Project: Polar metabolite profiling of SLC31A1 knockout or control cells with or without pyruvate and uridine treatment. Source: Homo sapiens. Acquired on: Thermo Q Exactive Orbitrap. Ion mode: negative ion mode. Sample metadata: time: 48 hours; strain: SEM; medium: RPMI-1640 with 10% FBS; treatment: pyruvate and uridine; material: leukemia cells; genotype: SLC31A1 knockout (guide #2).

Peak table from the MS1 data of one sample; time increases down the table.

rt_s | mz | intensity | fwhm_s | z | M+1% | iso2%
559 | 366.972 | 1.1e5 | 19 | - | - | -
559 | 515.089 | 1.1e5 | 10 | 1 | 13 | -
559 | 382.965 | 1.0e5 | 9 | - | - | -
559 | 362.110 | 1.0e5 | 16 | - | - | -
559 | 406.070 | 8.8e4 | 19 | - | - | -
559 | 362.026 | 8.5e4 | 4 | - | - | -
561 | 169.015 | 4.3e5 | 25 | - | - | -
561 | 157.124 | 2.6e5 | 524 | - | - | -
561 | 171.030 | 2.6e5 | 40 | - | - | -
561 | 170.010 | 2.6e5 | 21 | - | - | -
561 | 505.064 | 2.1e5 | 18 | - | - | -
561 | 451.092 | 2.0e5 | 12 | - | - | -
561 | 149.046 | 1.6e5 | 40 | - | - | -
561 | 145.998 | 1.4e5 | 7 | - | - | -
561 | 155.035 | 1.2e5 | 30 | - | - | -
561 | 365.056 | 1.2e5 | 16 | - | - | -
561 | 315.036 | 1.1e5 | 4 | - | - | -
561 | 273.007 | 9.8e4 | 4 | - | - | -
561 | 313.078 | 9.3e4 | 6 | - | - | -
561 | 303.054 | 8.5e4 | 7 | - | - | -
561 | 408.116 | 8.4e4 | 49 | - | - | -
561 | 338.074 | 7.6e4 | 18 | - | - | -
561 | 317.088 | 7.6e4 | 4 | - | - | -
562 | 426.956 | 1.1e6 | 21 | 1 | 16 | 10
562 | 175.086 | 1.2e6 | 7 | - | - | -
562 | 74.025 | 1.0e6 | 16 | - | - | -
562 | 218.031 | 5.9e5 | 46 | - | - | -
562 | 295.068 | 5.3e5 | 21 | 1 | 12 | -
562 | 309.047 | 3.6e5 | 12 | - | - | -
562 | 363.058 | 3.5e5 | 12 | - | - | -
562 | 122.025 | 3.4e5 | 88 | - | - | -
562 | 265.020 | 3.0e5 | 13 | - | - | -
562 | 93.035 | 2.6e5 | 90 | - | - | -
562 | 147.043 | 2.3e5 | 12 | - | - | -
562 | 123.056 | 2.2e5 | 16 | - | - | -
562 | 279.072 | 1.4e5 | 17 | - | - | -
562 | 481.083 | 1.3e5 | 22 | - | - | -
562 | 390.998 | 9.9e4 | 4 | - | - | -
562 | 269.030 | 9.4e4 | 4 | - | - | -
562 | 328.051 | 9.1e4 | 4 | - | - | -
562 | 310.079 | 8.5e4 | 4 | - | - | -
564 | 365.074 | 7.5e4 | 12 | - | - | -
564 | 102.056 | 1.2e6 | 12 | - | - | -
564 | 104.035 | 1.2e6 | 12 | - | - | -
564 | 152.060 | 8.6e5 | 12 | - | - | -
564 | 168.028 | 5.8e5 | 12 | - | - | -
564 | 344.061 | 3.2e5 | 9 | - | - | -
564 | 390.081 | 3.0e5 | 9 | - | - | -
564 | 377.073 | 2.6e5 | 27 | - | - | -
564 | 114.020 | 2.5e5 | 21 | - | - | -
564 | 160.025 | 2.4e5 | 21 | - | - | -
564 | 279.061 | 2.2e5 | 30 | - | - | -
564 | 273.025 | 2.2e5 | 11 | - | - | -
564 | 319.049 | 1.9e5 | 16 | - | - | -
564 | 151.051 | 1.7e5 | 22 | - | - | -
564 | 108.042 | 1.6e5 | 6 | - | - | -
564 | 121.041 | 1.6e5 | 34 | - | - | -
564 | 120.999 | 1.6e5 | 9 | - | - | -
564 | 226.036 | 1.5e5 | 4 | - | - | -
564 | 138.986 | 1.4e5 | 12 | - | - | -
564 | 100.012 | 1.3e5 | 9 | - | - | -
564 | 571.055 | 8.6e4 | 3 | - | - | -
565 | 200.998 | 2.2e5 | 156 | - | - | -
565 | 381.982 | 2.1e5 | 23 | 1 | 27 | -
565 | 181.062 | 1.8e5 | 9 | - | - | -
565 | 152.035 | 1.6e5 | 15 | - | - | -
565 | 136.994 | 1.3e5 | 12 | - | - | -
565 | 315.082 | 1.0e5 | 7 | - | - | -
565 | 447.059 | 7.5e4 | 6 | - | - | -
567 | 534.123 | 5.1e5 | 7 | 1 | 26 | 4
567 | 227.961 | 2.3e5 | 18 | - | - | -
567 | 278.999 | 2.2e5 | 25 | - | - | -
567 | 350.073 | 2.1e5 | 9 | - | - | -
567 | 146.000 | 1.4e5 | 9 | - | - | -
567 | 246.023 | 1.2e5 | 80 | - | - | -
567 | 179.056 | 9.4e4 | 18 | - | - | -
567 | 297.048 | 8.3e4 | 12 | - | - | -
567 | 109.029 | 8.1e4 | 6 | - | - | -
568 | 214.049 | 1.3e6 | 12 | - | - | -
568 | 174.965 | 6.0e5 | 10 | - | - | -
568 | 130.051 | 4.8e5 | 15 | - | - | -
568 | 78.959 | 4.3e5 | 4 | - | - | -
568 | 201.041 | 3.7e5 | 18 | - | - | -
568 | 261.073 | 3.2e5 | 12 | 1 | 21 | -
568 | 229.036 | 2.5e5 | 15 | - | - | -
568 | 321.083 | 2.2e5 | 15 | - | - | -
568 | 535.027 | 2.1e5 | 22 | 1 | 16 | -
568 | 161.046 | 1.7e5 | 9 | - | - | -
568 | 159.030 | 1.6e5 | 25 | - | - | -
568 | 276.073 | 1.4e5 | 14 | - | - | -
568 | 236.998 | 1.3e5 | 4 | - | - | -
568 | 322.078 | 1.2e5 | 6 | - | - | -
568 | 112.004 | 1.1e5 | 12 | - | - | -
568 | 467.085 | 9.9e4 | 13 | - | - | -
568 | 142.051 | 9.0e4 | 9 | - | - | -
568 | 262.065 | 8.8e4 | 4 | - | - | -
568 | 241.036 | 7.6e4 | 4 | - | - | -
570 | 401.017 | 2.4e5 | 14 | 1 | 22 | -
570 | 358.092 | 2.0e5 | 9 | - | - | -
570 | 200.986 | 1.5e5 | 12 | - | - | -
570 | 135.986 | 1.2e5 | 9 | - | - | -
570 | 185.987 | 1.2e5 | 30 | - | - | -
570 | 232.046 | 8.2e4 | 7 | - | - | -
570 | 362.994 | 8.0e4 | 4 | - | - | -
570 | 127.051 | 7.9e4 | 6 | - | - | -
571 | 154.028 | 4.4e5 | 16 | - | - | -
571 | 205.036 | 3.3e5 | 16 | - | - | -
571 | 329.113 | 2.6e5 | 9 | - | - | -
571 | 95.962 | 2.1e5 | 15 | - | - | -
571 | 228.064 | 1.2e5 | 9 | - | - | -
571 | 185.009 | 1.1e5 | 9 | - | - | -
571 | 229.959 | 9.8e4 | 22 | - | - | -
571 | 231.015 | 8.0e4 | 7 | - | - | -
572 | 550.118 | 4.4e5 | 10 | 1 | 23 | 5
573 | 168.043 | 1.6e6 | 15 | - | - | -
573 | 78.959 | 8.5e5 | 13 | - | - | -
573 | 122.985 | 5.5e5 | 15 | - | - | -
573 | 218.036 | 4.1e5 | 12 | - | - | -
573 | 154.003 | 2.7e5 | 31 | - | - | -
573 | 477.070 | 2.4e5 | 39 | - | - | -
573 | 280.036 | 2.3e5 | 8 | - | - | -
573 | 197.995 | 2.1e5 | 16 | - | - | -
573 | 225.065 | 2.0e5 | 13 | - | - | -
573 | 283.067 | 1.6e5 | 16 | - | - | -
573 | 320.035 | 1.5e5 | 15 | - | - | -
573 | 688.125 | 1.1e5 | 12 | - | - | -
573 | 336.047 | 1.0e5 | 3 | - | - | -
573 | 255.015 | 8.4e4 | 9 | - | - | -
573 | 555.064 | 7.8e4 | 4 | - | - | -
573 | 245.039 | 7.5e4 | 3 | - | - | -
574 | 137.041 | 8.1e5 | 10 | - | - | -
574 | 374.086 | 7.2e5 | 10 | - | - | -
574 | 306.056 | 4.6e5 | 17 | - | - | -
574 | 152.012 | 3.2e5 | 13 | - | - | -
574 | 118.051 | 2.7e5 | 9 | - | - | -
574 | 118.999 | 1.9e5 | 10 | - | - | -
574 | 153.992 | 1.8e5 | 7 | - | - | -
574 | 213.002 | 1.7e5 | 13 | - | - | -
574 | 167.035 | 1.6e5 | 16 | - | - | -
574 | 150.002 | 1.3e5 | 19 | - | - | -
574 | 77.013 | 1.1e5 | 9 | - | - | -
574 | 193.062 | 1.1e5 | 12 | - | - | -
574 | 153.946 | 1.0e5 | 9 | - | - | -
574 | 140.035 | 9.7e4 | 12 | - | - | -
574 | 308.069 | 9.0e4 | 12 | - | - | -
574 | 568.130 | 8.8e4 | 24 | - | - | -
574 | 90.028 | 8.4e4 | 7 | - | - | -
575 | 686.126 | 7.4e5 | 12 | 1 | 31 | -
575 | 566.115 | 2.8e5 | 16 | - | - | -
576 | 393.068 | 3.0e5 | 19 | - | - | -
576 | 242.080 | 2.4e5 | 15 | - | - | -
576 | 247.094 | 2.4e5 | 13 | - | - | -
576 | 331.049 | 2.3e5 | 15 | - | - | -
576 | 153.990 | 2.1e5 | 15 | - | - | -
576 | 197.977 | 2.1e5 | 9 | - | - | -
576 | 154.002 | 2.1e5 | 25 | - | - | -
576 | 432.081 | 1.9e5 | 17 | - | - | -
576 | 525.037 | 1.8e5 | 13 | 1 | 27 | -
576 | 156.001 | 1.5e5 | 70 | - | - | -
576 | 220.033 | 1.3e5 | 15 | - | - | -
576 | 191.010 | 1.3e5 | 10 | - | - | -
576 | 120.999 | 1.1e5 | 15 | - | - | -
576 | 286.050 | 1.0e5 | 7 | - | - | -
576 | 168.013 | 1.0e5 | 13 | - | - | -
576 | 199.171 | 9.9e4 | 10 | - | - | -
576 | 260.071 | 8.9e4 | 10 | - | - | -
576 | 387.068 | 8.7e4 | 8 | - | - | -
577 | 251.024 | 4.0e5 | 12 | - | - | -
577 | 689.129 | 8.4e4 | 10 | - | - | -
577 | 319.031 | 1.1e6 | 15 | - | - | -
577 | 307.065 | 9.3e5 | 12 | - | - | -
577 | 433.081 | 3.5e5 | 11 | - | - | -
577 | 300.050 | 2.4e5 | 10 | - | - | -
577 | 246.062 | 1.9e5 | 12 | - | - | -
577 | 508.055 | 1.6e5 | 12 | 1 | 24 | -
577 | 161.036 | 1.5e5 | 27 | - | - | -
577 | 375.090 | 1.4e5 | 9 | - | - | -
577 | 405.086 | 1.4e5 | 10 | - | - | -
577 | 405.029 | 1.2e5 | 25 | - | - | -
577 | 154.048 | 1.2e5 | 12 | - | - | -
577 | 413.066 | 1.2e5 | 22 | - | - | -
577 | 226.084 | 9.5e4 | 10 | - | - | -
577 | 198.061 | 7.9e4 | 12 | - | - | -
578 | 431.077 | 7.0e5 | 21 | - | - | -
578 | 475.067 | 5.7e5 | 16 | 1 | 27 | -
578 | 507.062 | 3.7e5 | 11 | - | - | -
578 | 319.080 | 2.7e5 | 37 | - | - | -
579 | 112.988 | 6.5e5 | 10 | - | - | -
579 | 249.062 | 5.3e5 | 20 | 1 | 10 | -
579 | 118.030 | 1.5e5 | 46 | - | - | -
579 | 469.085 | 1.4e5 | 15 | - | - | -
579 | 184.038 | 1.1e5 | 6 | - | - | -
579 | 318.047 | 9.7e4 | 19 | - | - | -
579 | 243.051 | 7.5e4 | 4 | - | - | -
580 | 353.073 | 2.5e5 | 12 | 1 | 21 | -
580 | 200.986 | 1.3e5 | 13 | - | - | -
580 | 355.052 | 1.2e5 | 6 | - | - | -
580 | 439.111 | 1.1e5 | 16 | - | - | -
580 | 290.100 | 1.1e5 | 26 | - | - | -
580 | 156.996 | 1.0e5 | 18 | - | - | -
580 | 142.051 | 9.7e4 | 9 | - | - | -
580 | 292.087 | 8.6e4 | 10 | - | - | -
580 | 301.069 | 7.7e4 | 9 | - | - | -
582 | 193.036 | 1.2e6 | 15 | - | - | -
582 | 487.095 | 2.2e5 | 18 | 1 | 16 | -
582 | 193.008 | 2.1e5 | 116 | - | - | -
582 | 125.002 | 1.2e5 | 25 | - | - | -
582 | 675.075 | 8.5e4 | 9 | 1 | 28 | -
583 | 267.072 | 5.8e5 | 23 | 1 | 13 | -
583 | 363.036 | 4.8e5 | 23 | - | - | -
583 | 359.063 | 3.4e5 | 18 | - | - | -
583 | 337.078 | 1.7e5 | 16 | - | - | -
583 | 119.035 | 7.5e5 | 65 | - | - | -
583 | 274.057 | 3.5e5 | 22 | - | - | -
583 | 395.084 | 2.9e5 | 16 | 1 | 21 | -
583 | 221.031 | 2.8e5 | 12 | - | - | -
583 | 495.080 | 2.3e5 | 22 | - | - | -
583 | 96.977 | 2.2e5 | 99 | - | - | -
583 | 248.078 | 1.8e5 | 12 | - | - | -
583 | 229.012 | 1.8e5 | 8 | - | - | -
583 | 505.064 | 1.5e5 | 7 | - | - | -
583 | 90.028 | 9.7e4 | 7 | - | - | -
583 | 365.073 | 8.6e4 | 12 | - | - | -
583 | 260.992 | 8.4e4 | 7 | - | - | -
585 | 275.041 | 1.5e6 | 28 | 1 | 11 | -
585 | 130.023 | 1.3e6 | 9 | - | - | -
585 | 71.014 | 8.0e5 | 6 | - | - | -
585 | 219.051 | 7.0e5 | 15 | - | - | -
585 | 584.125 | 2.3e5 | 18 | - | - | -
585 | 197.977 | 2.0e5 | 21 | - | - | -
585 | 153.990 | 1.8e5 | 42 | - | - | -
585 | 207.051 | 1.7e5 | 27 | - | - | -
585 | 147.035 | 1.4e5 | 7 | - | - | -
585 | 523.074 | 1.2e5 | 20 | - | - | -
585 | 382.081 | 1.1e5 | 15 | - | - | -
585 | 336.105 | 1.1e5 | 16 | - | - | -
585 | 112.999 | 1.1e5 | 10 | - | - | -
585 | 602.136 | 1.0e5 | 13 | - | - | -
585 | 153.947 | 9.2e4 | 10 | - | - | -
585 | 421.043 | 8.8e4 | 9 | - | - | -
585 | 227.202 | 8.3e4 | 31 | - | - | -
585 | 115.040 | 8.2e4 | 21 | - | - | -
585 | 567.119 | 8.2e4 | 19 | - | - | -
586 | 257.982 | 6.6e5 | 3 | - | - | -
586 | 133.014 | 3.6e5 | 18 | - | - | -
586 | 191.011 | 2.6e5 | 7 | - | - | -
586 | 139.004 | 1.7e5 | 24 | - | - | -
586 | 153.992 | 1.6e5 | 9 | - | - | -
586 | 230.067 | 1.3e5 | 32 | - | - | -
586 | 237.125 | 1.3e5 | 21 | - | - | -
586 | 300.036 | 1.2e5 | 18 | - | - | -
586 | 114.056 | 1.1e5 | 16 | - | - | -
586 | 154.994 | 1.1e5 | 39 | - | - | -
586 | 129.056 | 9.9e4 | 12 | - | - | -
586 | 259.985 | 8.2e4 | 9 | - | - | -
587 | 329.052 | 8.5e4 | 25 | - | - | -
588 | 930.089 | 1.7e5 | 9 | - | - | -
588 | 146.025 | 1.5e5 | 57 | - | - | -
588 | 423.115 | 1.2e5 | 23 | - | - | -
588 | 411.079 | 9.8e4 | 15 | - | - | -
588 | 279.036 | 9.0e4 | 10 | - | - | -
588 | 465.069 | 8.6e4 | 16 | - | - | -
588 | 371.047 | 8.5e4 | 9 | - | - | -
588 | 154.047 | 8.4e4 | 6 | - | - | -
589 | 381.048 | 6.0e5 | 17 | 1 | 10 | -
589 | 335.043 | 4.8e5 | 25 | 1 | 11 | -
589 | 290.968 | 2.7e5 | 13 | - | - | -
589 | 353.054 | 1.9e5 | 3 | - | - | -
589 | 334.047 | 1.3e5 | 20 | - | - | -
589 | 274.001 | 1.0e5 | 6 | - | - | -
589 | 365.995 | 9.1e4 | 6 | - | - | -
589 | 319.049 | 8.4e4 | 10 | - | - | -
589 | 78.959 | 5.2e5 | 16 | - | - | -
589 | 189.052 | 3.8e5 | 37 | - | - | -
589 | 152.981 | 2.9e5 | 19 | - | - | -
589 | 166.044 | 2.5e5 | 19 | - | - | -
589 | 466.003 | 2.1e5 | 15 | - | - | -
589 | 103.040 | 1.4e5 | 12 | - | - | -
589 | 191.090 | 1.1e5 | 18 | - | - | -
589 | 164.028 | 1.1e5 | 6 | - | - | -
589 | 448.005 | 9.1e4 | 7 | - | - | -
589 | 124.040 | 8.5e4 | 7 | - | - | -
589 | 429.030 | 7.7e4 | 15 | - | - | -
590 | 381.543 | 8.2e4 | 12 | - | - | -
591 | 346.057 | 1.2e6 | 13 | - | - | -
591 | 134.047 | 7.4e5 | 22 | - | - | -
591 | 853.059 | 5.4e5 | 10 | 1 | 22 | -
591 | 228.052 | 5.3e5 | 13 | 1 | 5 | -
591 | 73.029 | 4.4e5 | 19 | - | - | -
591 | 447.991 | 4.4e5 | 15 | 1 | 25 | 18
591 | 130.999 | 3.8e5 | 21 | - | - | -
591 | 178.992 | 2.7e5 | 242 | - | - | -
591 | 318.095 | 2.0e5 | 11 | - | - | -
591 | 217.016 | 1.8e5 | 18 | - | - | -
591 | 533.065 | 1.5e5 | 10 | - | - | -
591 | 331.031 | 1.3e5 | 12 | - | - | -
591 | 609.088 | 1.2e5 | 16 | - | - | -
591 | 277.145 | 9.5e4 | 49 | - | - | -
591 | 150.002 | 9.2e4 | 6 | - | - | -
591 | 313.045 | 8.7e4 | 10 | - | - | -
591 | 236.998 | 8.5e4 | 22 | - | - | -
591 | 231.015 | 8.3e4 | 10 | - | - | -
591 | 109.029 | 8.2e4 | 6 | - | - | -
591 | 598.038 | 7.7e4 | 9 | - | - | -
592 | 364.058 | 2.7e5 | 10 | - | - | -
592 | 323.029 | 1.5e6 | 11 | 1 | 11 | 2
592 | 83.014 | 1.5e6 | 27 | - | - | -
592 | 365.054 | 1.3e6 | 10 | 1 | 10 | -
592 | 347.043 | 1.1e6 | 8 | 1 | 11 | -
592 | 245.972 | 1.1e6 | 10 | 1 | 9 | 6
592 | 390.037 | 7.0e5 | 11 | - | - | -
592 | 112.988 | 6.5e5 | 15 | - | - | -
592 | 425.004 | 4.5e5 | 10 | - | - | -
592 | 443.014 | 4.3e5 | 10 | 1 | 16 | 4
592 | 98.025 | 3.3e5 | 81 | - | - | -
592 | 175.033 | 2.8e5 | 6 | - | - | -
592 | 346.047 | 2.1e5 | 9 | - | - | -
592 | 578.961 | 2.1e5 | 22 | - | - | -
592 | 303.053 | 2.1e5 | 6 | - | - | -
592 | 100.012 | 2.0e5 | 25 | - | - | -
592 | 423.040 | 1.9e5 | 15 | - | - | -
592 | 380.052 | 1.8e5 | 9 | - | - | -
592 | 515.056 | 1.6e5 | 10 | 1 | 14 | -
592 | 529.085 | 1.5e5 | 20 | - | - | -
592 | 461.025 | 1.4e5 | 12 | - | - | -
592 | 362.042 | 1.3e5 | 15 | - | - | -
592 | 454.092 | 1.3e5 | 39 | - | - | -
592 | 481.039 | 1.2e5 | 9 | 2 | 31 | -
592 | 350.036 | 1.2e5 | 16 | - | - | -
592 | 112.004 | 1.1e5 | 21 | - | - | -
592 | 175.086 | 1.1e5 | 13 | - | - | -
592 | 321.083 | 1.1e5 | 4 | - | - | -
592 | 483.080 | 1.0e5 | 4 | - | - | -
592 | 512.089 | 9.2e4 | 15 | - | - | -
592 | 154.981 | 9.0e4 | 6 | - | - | -
592 | 128.007 | 8.3e4 | 7 | - | - | -
592 | 351.057 | 8.2e4 | 6 | - | - | -
592 | 281.028 | 8.0e4 | 15 | - | - | -
592 | 397.044 | 7.9e4 | 16 | - | - | -
592 | 447.059 | 7.8e4 | 7 | - | - | -
592 | 539.070 | 7.7e4 | 7 | - | - | -
593 | 640.030 | 1.4e5 | 13 | 1 | 23 | -
593 | 446.075 | 8.7e4 | 13 | - | - | -
594 | 177.041 | 3.2e5 | 21 | - | - | -
594 | 175.017 | 2.5e5 | 9 | - | - | -
594 | 208.047 | 1.6e5 | 21 | - | - | -
594 | 628.060 | 9.6e4 | 9 | - | - | -
594 | 363.070 | 9.5e4 | 3 | - | - | -
594 | 161.046 | 7.8e4 | 6 | - | - | -
594 | 153.946 | 7.6e4 | 39 | - | - | -
595 | 441.050 | 1.2e5 | 17 | - | - | -
595 | 320.063 | 5.5e5 | 31 | 1 | 24 | -
595 | 112.012 | 4.1e5 | 30 | - | - | -
595 | 95.980 | 3.3e5 | 91 | - | - | -
595 | 421.073 | 1.7e5 | 16 | - | - | -
595 | 347.061 | 1.4e5 | 17 | - | - | -
595 | 140.983 | 1.0e5 | 28 | - | - | -
595 | 368.009 | 9.8e4 | 22 | 1 | 20 | -
595 | 541.085 | 8.2e4 | 12 | - | - | -
595 | 160.025 | 8.2e4 | 6 | - | - | -
595 | 343.030 | 8.0e4 | 9 | - | - | -
596 | 231.051 | 1.6e6 | 9 | 1 | 10 | -
596 | 302.534 | 1.5e6 | 12 | 2 | 29 | -
596 | 559.098 | 1.2e5 | 10 | 1 | 18 | -
596 | 179.056 | 1.0e5 | 21 | - | - | -
596 | 387.058 | 1.0e5 | 31 | - | - | -
596 | 128.981 | 9.1e4 | 9 | - | - | -
598 | 417.053 | 3.9e5 | 15 | - | - | -
598 | 426.040 | 2.8e5 | 12 | - | - | -
598 | 440.999 | 2.5e5 | 9 | 1 | 26 | -
598 | 147.038 | 2.1e5 | 13 | - | - | -
598 | 202.072 | 1.8e5 | 19 | - | - | -
598 | 249.025 | 1.2e5 | 21 | - | - | -
598 | 531.051 | 1.1e5 | 11 | - | - | -
598 | 258.039 | 1.0e5 | 7 | - | - | -
598 | 454.572 | 9.3e4 | 9 | - | - | -
598 | 364.042 | 7.7e4 | 10 | - | - | -
598 | 264.073 | 7.7e4 | 4 | - | - | -
599 | 424.043 | 7.1e5 | 12 | - | - | -
599 | 406.032 | 7.0e5 | 9 | - | - | -
599 | 613.144 | 2.0e5 | 10 | 1 | 22 | -
599 | 163.017 | 1.4e5 | 9 | - | - | -
599 | 130.015 | 1.2e5 | 33 | - | - | -
599 | 233.011 | 1.2e5 | 12 | - | - | -
599 | 193.062 | 9.8e4 | 6 | - | - | -
599 | 185.010 | 9.7e4 | 7 | - | - | -
599 | 273.039 | 8.8e4 | 4 | - | - | -
599 | 284.041 | 8.0e4 | 42 | - | - | -
601 | 421.025 | 1.3e5 | 17 | - | - | -
601 | 377.035 | 1.1e5 | 9 | - | - | -
601 | 399.042 | 5.3e5 | 15 | 1 | 14 | -
601 | 189.021 | 1.3e5 | 18 | - | - | -
601 | 163.051 | 7.9e4 | 10 | - | - | -
602 | 634.048 | 4.0e5 | 12 | 1 | 18 | -
602 | 76.012 | 3.4e5 | 15 | - | - | -
602 | 408.031 | 3.0e5 | 15 | - | - | -
602 | 151.051 | 1.6e5 | 21 | - | - | -
602 | 755.081 | 1.4e5 | 13 | - | - | -
602 | 656.026 | 1.1e5 | 18 | - | - | -
602 | 102.020 | 9.2e4 | 9 | - | - | -
